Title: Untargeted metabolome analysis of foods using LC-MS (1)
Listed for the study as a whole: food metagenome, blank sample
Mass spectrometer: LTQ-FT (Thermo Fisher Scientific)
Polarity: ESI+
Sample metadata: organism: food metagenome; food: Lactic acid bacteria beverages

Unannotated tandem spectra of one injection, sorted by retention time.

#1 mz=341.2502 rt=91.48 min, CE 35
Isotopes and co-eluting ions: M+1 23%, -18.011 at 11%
143.054 1
148.965 2
169.004 2
173.035 4
183.059 2
187.156 2
247.223 3
295.226 3
299.249 2
305.280 5
313.356 1
323.265 100

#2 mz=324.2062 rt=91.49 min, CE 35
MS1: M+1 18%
212.178 3
268.226 100
282.732 1
288.984 1
306.268 1

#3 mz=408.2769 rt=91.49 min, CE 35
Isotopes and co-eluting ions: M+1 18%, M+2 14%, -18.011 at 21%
131.137 33
146.837 17
187.057 15
201.077 36
220.252 27
222.964 17
235.888 26
263.030 16
323.331 16
348.390 36
359.215 39
372.902 72
389.805 100
390.994 78

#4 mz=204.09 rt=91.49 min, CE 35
95.894 13
98.957 3
113.993 49
125.897 44
126.885 4
137.967 14
144.008 100
145.032 5
149.947 9
155.971 27
162.072 8
167.997 85
186.020 42
186.844 2

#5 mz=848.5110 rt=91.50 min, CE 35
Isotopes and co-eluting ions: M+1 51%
305.289 3
313.029 3
355.418 4
373.164 4
400.754 4
459.225 5
637.076 4
655.172 4
675.281 4
727.368 10
756.035 3
804.266 4
826.283 5
831.210 100

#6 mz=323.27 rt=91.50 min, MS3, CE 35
154.976 11
157.089 9
165.285 7
167.013 7
169.069 61
183.223 41
205.221 5
245.303 14
247.383 12
265.291 17
287.223 10
295.287 25
303.280 6
305.253 100

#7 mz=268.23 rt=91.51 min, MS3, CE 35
212.131 100
223.828 2
252.143 7

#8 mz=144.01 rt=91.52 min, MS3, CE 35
125.900 100

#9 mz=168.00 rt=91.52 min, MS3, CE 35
80.892 18
109.031 4
109.850 45
121.680 3
125.904 90
138.163 21
149.999 100

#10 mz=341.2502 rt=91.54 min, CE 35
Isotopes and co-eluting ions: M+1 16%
149.120 1
156.916 2
168.831 2
183.044 2
186.967 2
196.990 3
205.222 1
211.074 2
223.152 2
247.305 3
295.268 5
305.291 5
313.136 2
323.334 100

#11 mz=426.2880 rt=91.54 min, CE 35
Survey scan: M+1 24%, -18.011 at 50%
196.908 12
227.985 8
244.046 6
245.190 10
246.102 12
265.063 7
294.301 7
324.128 6
339.188 7
354.059 9
373.029 8
406.299 9
408.218 100
409.312 7

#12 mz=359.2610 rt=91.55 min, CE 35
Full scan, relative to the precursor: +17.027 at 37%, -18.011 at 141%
161.064 1
165.048 1
187.169 3
251.180 23
265.127 13
299.204 1
315.366 3
323.330 3
340.291 2
341.310 100

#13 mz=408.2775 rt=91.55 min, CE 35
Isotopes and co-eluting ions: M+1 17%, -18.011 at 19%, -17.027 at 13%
159.134 44
169.022 50
172.840 41
186.910 46
218.050 38
313.087 91
337.118 59
341.112 89
343.092 37
359.149 40
361.145 60
376.847 70
390.109 97
391.008 100

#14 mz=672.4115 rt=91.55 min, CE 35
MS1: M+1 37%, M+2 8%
295.907 5
312.306 20
419.451 5
489.059 10
507.248 5
551.265 81
611.782 9
613.222 8
625.858 9
637.164 15
653.591 3
655.202 100
655.889 13

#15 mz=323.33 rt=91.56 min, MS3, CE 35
105.124 6
135.093 7
169.051 44
183.053 61
197.148 13
241.362 7
245.400 7
247.291 12
265.383 11
277.293 9
281.155 16
287.409 23
295.333 17
305.347 100

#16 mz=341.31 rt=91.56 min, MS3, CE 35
121.037 24
132.927 11
135.057 30
149.102 19
159.162 12
173.050 45
187.175 13
229.251 10
233.264 100
235.357 17
247.245 46
251.326 39
291.109 15
323.341 77

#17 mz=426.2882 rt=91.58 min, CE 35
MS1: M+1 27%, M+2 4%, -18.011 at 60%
135.090 13
154.967 7
209.222 8
214.153 8
281.260 25
336.299 12
339.359 35
341.105 12
357.200 13
369.695 10
380.083 14
390.874 7
408.215 100
409.358 15

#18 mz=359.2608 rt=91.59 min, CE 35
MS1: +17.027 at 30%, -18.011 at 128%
134.990 2
171.079 1
187.130 6
203.129 2
225.080 1
233.197 2
250.718 2
253.315 2
265.198 19
269.249 2
310.018 3
323.255 3
341.308 100
342.296 2

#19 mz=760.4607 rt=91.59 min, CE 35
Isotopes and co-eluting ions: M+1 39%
225.162 3
313.121 3
419.246 3
427.224 4
479.249 9
506.316 3
567.300 3
568.273 5
610.682 3
639.267 11
696.364 3
721.641 3
730.142 4
743.401 100

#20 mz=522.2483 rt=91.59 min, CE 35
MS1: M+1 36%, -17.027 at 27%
265.177 1
269.015 1
289.266 1
291.231 1
423.419 1
451.356 1
473.117 1
475.731 1
487.803 2
498.429 1
503.591 4
505.131 100
507.051 2
512.848 2

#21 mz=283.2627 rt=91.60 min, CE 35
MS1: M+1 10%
114.873 5
123.101 5
135.111 14
163.113 8
169.098 7
176.992 7
191.198 5
199.137 7
207.188 4
225.147 12
227.195 4
237.297 6
247.263 50
265.129 100

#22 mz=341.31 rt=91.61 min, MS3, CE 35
111.068 8
121.158 13
135.019 8
149.008 12
159.295 16
173.095 7
203.245 7
233.334 13
247.284 10
251.158 99
264.168 7
295.084 17
313.086 35
323.310 100

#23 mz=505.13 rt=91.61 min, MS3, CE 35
149.118 4
185.007 21
215.280 21
223.274 5
244.939 53
263.056 78
265.143 6
369.150 23
383.388 83
390.520 14
397.226 8
399.126 82
487.327 100

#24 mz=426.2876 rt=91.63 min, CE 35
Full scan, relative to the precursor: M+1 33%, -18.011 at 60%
148.987 6
281.329 18
282.702 7
306.088 7
350.380 11
363.926 8
376.239 5
377.173 6
387.810 6
391.281 13
393.333 6
398.412 6
408.133 100
409.424 10

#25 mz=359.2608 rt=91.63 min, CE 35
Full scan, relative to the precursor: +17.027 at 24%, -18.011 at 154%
152.888 2
187.014 2
209.168 2
233.276 3
247.220 7
251.282 54
265.302 7
285.284 3
312.923 2
315.253 7
323.208 6
327.928 4
341.328 100
342.288 3

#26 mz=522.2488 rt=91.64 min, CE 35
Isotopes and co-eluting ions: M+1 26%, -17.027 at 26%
294.148 2
387.774 1
410.111 3
480.504 3
503.947 5
505.069 100
505.711 3

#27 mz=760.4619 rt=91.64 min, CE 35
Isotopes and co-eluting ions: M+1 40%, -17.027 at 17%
309.116 4
356.952 5
417.279 5
460.921 4
507.370 5
509.662 8
523.260 9
624.349 3
637.625 10
639.279 15
699.579 3
706.061 4
741.598 4
743.396 100

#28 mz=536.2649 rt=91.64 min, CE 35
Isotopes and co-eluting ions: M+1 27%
173.147 1
263.029 3
265.240 3
297.012 1
385.322 11
398.946 7
404.095 2
450.814 1
505.228 100
517.382 4
518.491 9

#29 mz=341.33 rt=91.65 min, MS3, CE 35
88.779 18
106.980 25
154.982 29
158.928 18
173.249 23
197.119 25
200.971 24
233.487 100
243.413 30
251.449 44
256.929 27
283.291 35
323.420 97

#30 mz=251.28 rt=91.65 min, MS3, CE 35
83.079 36
109.114 30
120.964 90
123.195 55
135.157 100
136.930 41
151.072 15
158.868 15

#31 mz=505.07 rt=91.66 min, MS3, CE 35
208.103 13
214.831 12
219.902 16
245.121 35
247.145 13
263.117 38
265.258 22
338.133 7
369.264 38
381.177 47
383.259 40
399.111 37
412.749 14
487.287 100

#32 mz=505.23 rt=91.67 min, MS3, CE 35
150.982 25
186.632 12
208.310 27
215.032 59
223.099 15
229.011 16
244.809 66
247.119 8
263.372 17
369.398 22
383.132 59
399.120 100
487.202 13

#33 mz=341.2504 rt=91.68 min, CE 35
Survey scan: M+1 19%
123.056 3
165.147 1
169.107 1
174.953 1
249.100 3
273.028 1
293.981 1
301.224 5
307.248 2
325.177 100

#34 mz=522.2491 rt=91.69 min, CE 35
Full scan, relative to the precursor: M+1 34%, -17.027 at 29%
243.134 1
324.676 1
385.242 3
473.448 1
480.826 2
486.541 3
503.732 2
505.150 100

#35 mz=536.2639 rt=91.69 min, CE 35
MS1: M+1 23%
184.925 2
262.940 5
306.012 3
377.040 2
383.190 3
385.217 11
399.193 6
405.430 1
468.869 5
480.253 2
486.992 3
505.232 100
518.083 7
518.887 2

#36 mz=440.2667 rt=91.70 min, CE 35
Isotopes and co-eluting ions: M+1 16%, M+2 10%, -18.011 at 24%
182.787 7
191.111 14
195.022 7
281.280 7
285.193 10
371.280 6
389.015 12
394.177 21
396.372 23
399.152 7
404.343 17
412.393 7
422.209 100
423.371 13

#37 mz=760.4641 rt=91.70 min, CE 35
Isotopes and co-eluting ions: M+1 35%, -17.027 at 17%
271.003 7
373.224 6
375.178 9
400.211 15
401.000 8
419.149 7
463.483 11
523.282 7
551.226 11
637.197 14
639.112 8
655.480 7
742.260 21
743.375 100

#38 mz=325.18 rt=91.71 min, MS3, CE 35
97.120 6
111.033 4
131.007 13
148.999 13
169.146 7
175.149 12
210.897 10
246.574 5
247.397 16
249.215 4
279.387 14
289.330 9
297.027 18
307.252 100

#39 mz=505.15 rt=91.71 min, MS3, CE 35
157.049 40
191.108 19
229.299 50
245.130 76
263.126 98
361.133 28
383.212 25
399.540 35
487.190 100

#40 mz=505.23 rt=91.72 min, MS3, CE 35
159.582 9
168.911 4
185.025 11
223.202 10
229.079 7
245.030 10
262.575 18
263.180 51
265.102 7
369.173 14
381.280 4
383.294 100
399.041 67
487.363 66

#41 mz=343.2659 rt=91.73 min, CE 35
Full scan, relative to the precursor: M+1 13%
109.085 3
123.012 2
131.091 1
136.861 2
148.871 1
163.035 3
165.170 2
175.142 2
193.152 1
249.177 3
307.196 4
308.221 2
325.199 100
325.961 2

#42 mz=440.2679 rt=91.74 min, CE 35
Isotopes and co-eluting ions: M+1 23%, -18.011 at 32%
151.136 10
179.204 7
245.256 9
295.851 7
304.370 7
346.287 13
373.082 7
387.150 15
391.052 17
404.743 33
405.452 11
421.498 18
422.270 100
423.259 15

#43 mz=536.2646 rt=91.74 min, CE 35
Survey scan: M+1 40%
262.886 3
265.186 4
312.232 1
371.006 3
385.117 8
399.099 7
469.101 2
475.479 2
483.519 1
487.114 1
505.235 100
517.525 6

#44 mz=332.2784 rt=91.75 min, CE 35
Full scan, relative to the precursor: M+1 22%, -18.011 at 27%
137.020 11
141.036 27
155.127 17
196.925 10
237.294 26
256.171 16
269.094 33
279.341 86
283.222 18
297.256 22
301.263 10
304.213 49
314.271 81
314.997 100

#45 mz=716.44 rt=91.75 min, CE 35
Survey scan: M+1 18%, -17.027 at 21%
271.316 4
357.287 3
373.207 4
409.468 3
417.127 3
460.704 3
506.714 4
551.393 3
575.725 7
595.339 9
611.280 3
681.204 3
698.649 8
699.390 100

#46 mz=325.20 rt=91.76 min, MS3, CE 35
116.951 5
135.113 5
137.084 8
170.973 12
180.646 4
184.073 8
185.087 7
189.300 5
211.071 9
247.273 40
279.058 7
283.479 5
297.381 6
307.273 100

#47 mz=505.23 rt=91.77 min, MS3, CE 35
185.239 49
215.202 45
223.179 66
263.302 25
369.241 24
381.066 47
383.255 39
399.088 100
401.153 20
486.440 9
487.311 84

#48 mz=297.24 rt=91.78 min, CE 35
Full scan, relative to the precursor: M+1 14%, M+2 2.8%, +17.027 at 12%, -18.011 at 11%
122.890 1
139.169 2
153.110 4
193.159 1
195.117 2
197.034 5
221.215 5
225.119 2
237.218 5
239.149 10
242.950 4
255.282 2
261.157 6
279.134 100

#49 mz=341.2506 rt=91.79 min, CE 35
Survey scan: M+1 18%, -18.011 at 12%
123.026 4
136.941 4
156.973 2
163.140 3
175.013 4
177.171 1
210.937 2
249.131 3
269.097 2
273.108 2
274.940 2
301.356 7
307.199 5
325.251 100

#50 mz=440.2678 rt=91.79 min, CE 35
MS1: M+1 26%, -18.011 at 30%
265.241 12
281.245 24
342.249 13
361.286 11
364.279 14
378.405 20
387.022 37
391.212 24
404.097 31
405.214 20
409.239 34
419.420 40
422.263 100
423.108 28

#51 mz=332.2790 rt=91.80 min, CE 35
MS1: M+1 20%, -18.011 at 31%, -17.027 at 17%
169.124 13
238.121 15
254.836 16
260.034 18
261.038 11
269.174 15
272.158 26
279.321 13
287.165 16
296.302 14
301.164 30
304.245 12
314.208 100
315.039 30

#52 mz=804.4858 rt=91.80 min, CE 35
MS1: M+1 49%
373.289 11
478.378 4
567.571 6
593.140 6
611.496 3
626.586 3
631.799 5
637.273 3
639.464 4
683.164 5
716.495 6
762.900 4
786.359 26
787.319 100

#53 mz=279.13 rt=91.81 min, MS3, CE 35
104.748 10
118.853 16
139.139 13
145.072 9
151.093 17
152.971 8
169.073 28
182.956 12
203.093 11
217.005 11
221.174 67
237.217 20
243.311 19
261.271 100

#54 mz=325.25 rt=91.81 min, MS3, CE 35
117.006 3
121.075 3
170.932 13
185.024 13
209.386 5
218.971 5
241.209 4
247.202 32
249.335 6
279.193 16
289.398 3
297.169 3
303.397 4
307.214 100

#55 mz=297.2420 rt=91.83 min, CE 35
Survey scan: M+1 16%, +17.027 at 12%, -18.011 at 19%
138.985 2
153.070 3
161.130 2
165.147 2
179.076 3
196.924 5
221.270 3
239.132 15
243.108 4
251.133 2
253.286 2
261.067 3
279.148 100
288.162 2

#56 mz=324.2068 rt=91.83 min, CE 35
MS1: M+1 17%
212.031 4
268.154 100
306.175 2

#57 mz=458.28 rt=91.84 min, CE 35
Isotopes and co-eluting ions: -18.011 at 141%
133.027 20
181.973 15
204.949 11
237.290 12
251.099 18
253.152 13
355.303 12
402.024 15
408.315 14
409.263 78
413.790 20
427.217 15
440.049 100
440.828 41

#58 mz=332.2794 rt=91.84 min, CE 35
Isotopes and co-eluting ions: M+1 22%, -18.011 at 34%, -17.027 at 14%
128.115 4
140.951 9
184.941 4
223.193 6
227.106 21
255.078 4
261.078 4
277.223 9
279.208 16
283.056 30
289.998 6
301.131 16
314.003 62
315.104 100

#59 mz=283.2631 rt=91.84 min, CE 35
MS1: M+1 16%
100.857 6
109.071 7
129.129 3
135.043 6
136.937 4
148.965 3
162.938 5
169.034 3
177.108 3
213.028 4
225.108 15
239.173 4
247.232 42
265.203 100

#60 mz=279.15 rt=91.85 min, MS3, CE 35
94.911 12
108.839 10
111.108 15
118.907 14
127.064 11
168.962 22
173.026 11
179.009 34
183.249 25
203.444 21
221.332 100
237.246 36
243.351 37
261.322 92
